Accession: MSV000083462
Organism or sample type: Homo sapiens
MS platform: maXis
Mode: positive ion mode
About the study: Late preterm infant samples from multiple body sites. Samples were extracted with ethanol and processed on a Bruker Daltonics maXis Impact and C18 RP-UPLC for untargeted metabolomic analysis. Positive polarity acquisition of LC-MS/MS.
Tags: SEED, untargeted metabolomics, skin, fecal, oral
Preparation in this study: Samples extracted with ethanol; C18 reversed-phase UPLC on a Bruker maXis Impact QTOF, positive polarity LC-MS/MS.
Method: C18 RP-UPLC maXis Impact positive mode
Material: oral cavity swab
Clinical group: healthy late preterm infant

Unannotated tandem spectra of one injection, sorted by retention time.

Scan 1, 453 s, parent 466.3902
strong (>30%): 89.062 133.088
medium (5-30%): 177.116 85.103 252.170 283.180 71.088 180.992 431.252 134.091 239.153 183.214
weak (<5%): 113.134 107.073 195.127 178.119 151.099 90.064

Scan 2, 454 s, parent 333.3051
strong (>30%): 89.062 91.056 240.271 149.063 151.099
medium (5-30%): 85.103 133.089 71.089 105.035 107.072 241.278 90.066 275.187 86.106 92.061
weak (<5%): 179.007 191.080

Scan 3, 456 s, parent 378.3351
strong (>30%): 89.061 133.088 195.125 85.103
medium (5-30%): 71.088 177.114 151.099 147.118 134.095
weak (<5%): 179.006 183.215 361.207 230.156

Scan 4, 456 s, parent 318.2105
strong (>30%): 318.211 251.084 149.062 207.056 277.100 150.066
medium (5-30%): 233.074 105.036 163.031 227.106 161.068 183.081 181.043 189.048 205.096 225.068 296.196 106.040

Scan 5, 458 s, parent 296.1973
strong (>30%): 296.197 207.057 251.084 161.067 277.100 233.074 163.031 205.093
medium (5-30%): 183.081 181.041 189.047 225.068 145.021 139.054 119.004 137.017 274.181 148.060

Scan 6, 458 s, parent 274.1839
strong (>30%): 251.084 207.057 274.184 161.069 183.080 163.031 181.041 233.074 189.046
medium (5-30%): 139.055 148.060 100.993 145.020 225.069 119.003 126.046 182.074 137.014

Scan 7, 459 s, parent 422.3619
strong (>30%): 180.992 89.062 152.997 133.088 162.982
medium (5-30%): 85.103 199.003 239.151 134.987 177.114 71.087 195.125 181.997
weak (<5%): 134.091 151.098 237.055 90.066 387.225

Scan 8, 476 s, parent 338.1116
strong (>30%): 338.112 98.976
medium (5-30%): 336.259 177.010 116.989 95.087 134.999 224.130

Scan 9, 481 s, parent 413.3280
strong (>30%): 413.328
medium (5-30%): 411.365
weak (<5%): 411.317 165.058 147.118 157.105 397.296 149.135 105.071 393.357 175.116 410.476 109.102 159.116 119.088 85.105 149.061 163.146

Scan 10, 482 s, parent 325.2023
strong (>30%): 186.224 325.203
medium (5-30%): 269.140 184.210 187.227 95.088 197.014 286.317

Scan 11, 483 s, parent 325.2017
strong (>30%): 325.204 186.223
medium (5-30%): 187.228 184.208 269.140 251.082

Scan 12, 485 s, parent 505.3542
strong (>30%): 505.355
medium (5-30%): 502.386 503.388 503.340
weak (<5%): 101.061 337.168 156.075 261.108 98.034

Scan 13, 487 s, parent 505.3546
strong (>30%): 505.354 502.385
medium (5-30%): 503.386
weak (<5%): 101.059 337.164

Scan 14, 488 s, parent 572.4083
strong (>30%): 337.107 261.113 117.093 569.398 365.137
medium (5-30%): 389.256 233.177 447.290 570.405 176.139 313.205 89.060 175.135 177.113 570.371 291.221 505.334 133.084

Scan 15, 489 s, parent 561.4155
strong (>30%): 559.385
medium (5-30%): 117.093 175.133 157.124 559.304
weak (<5%): 87.044 325.204 261.111 99.082 176.141 163.077 257.034 233.180 261.143 558.410 177.120 115.076 283.264

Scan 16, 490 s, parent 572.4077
strong (>30%): 337.107 261.112 117.092 175.134 365.141 447.296 389.256 569.407
medium (5-30%): 371.247 331.212 233.176 563.375 505.342 255.156 99.080 570.403 313.199 115.076

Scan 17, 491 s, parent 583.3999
strong (>30%): 583.399
weak (<5%): 117.091 580.888 563.385 389.257 267.160 581.393 580.387 89.063 337.108 505.345 313.200 447.302 103.077 177.113 175.136 159.118 165.094

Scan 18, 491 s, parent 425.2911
strong (>30%): 425.291
medium (5-30%): 180.991 152.997
weak (<5%): 162.981 199.002 134.984 145.100 147.119 119.086 107.089

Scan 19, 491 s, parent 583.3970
strong (>30%): 583.399
weak (<5%): 580.393 133.087 580.896 389.259 581.406 117.093 175.135 89.061 267.162 337.108 447.291 505.346 155.106 313.202 177.113 563.383 169.022

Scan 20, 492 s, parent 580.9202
strong (>30%): 447.297 117.093 235.003 579.362 262.996 180.991 337.108 579.413 175.135 577.422 267.159 563.386 255.161 99.082 331.217 389.251 449.196 390.262

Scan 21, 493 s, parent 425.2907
strong (>30%): 425.291
medium (5-30%): 180.991 152.997
weak (<5%): 162.981 134.987 199.003 135.119 181.996

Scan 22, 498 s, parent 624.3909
strong (>30%): 622.033
medium (5-30%): 540.010 262.996
weak (<5%): 558.020 477.994 621.413 475.996 393.971 455.992

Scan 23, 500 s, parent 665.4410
strong (>30%): 665.440
medium (5-30%): 663.471 365.138 663.398 445.316 663.893 325.201 525.284 367.119 662.445 283.267
weak (<5%): 366.136 401.293 446.323 262.999 326.206 180.991 526.292

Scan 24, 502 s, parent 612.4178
strong (>30%): 612.418
medium (5-30%): 180.992 269.137 315.101
weak (<5%): 609.385 117.092 283.266 609.338 608.877 409.132 99.009 179.069 259.036 331.210 155.070 561.256 265.124 465.191

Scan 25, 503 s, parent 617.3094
strong (>30%): 617.312 315.100 269.139
medium (5-30%): 540.011 259.037 389.174 179.068 331.094 561.246 615.441 558.027 477.990 275.034 475.998 316.103 614.434 393.975 613.925

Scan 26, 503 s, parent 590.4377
strong (>30%): 587.415 588.421 209.059
medium (5-30%): 117.092 265.122 587.364 175.134 397.225 87.046 379.215 157.124 181.064 163.055 115.074 586.860 171.032 108.086 229.182

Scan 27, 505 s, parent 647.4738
strong (>30%): 647.475 337.108
medium (5-30%): 338.112
weak (<5%): 644.396 133.088 645.445 645.404 89.062 177.114

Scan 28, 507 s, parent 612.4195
strong (>30%): 612.419
medium (5-30%): 609.378 608.881
weak (<5%): 133.088 389.250 315.106 317.173 331.213 459.268 609.868 610.411 175.136 563.384 447.291 117.091 609.911 610.323 157.105

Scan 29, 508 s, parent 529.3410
strong (>30%): 251.057 223.062
medium (5-30%): 177.057 241.074 269.066 205.051 179.072 527.392 195.066 252.061 207.068 151.076 279.124 224.064 307.114 325.131 393.203 297.140

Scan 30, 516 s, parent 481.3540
strong (>30%): 481.355
weak (<5%): 479.335 123.119
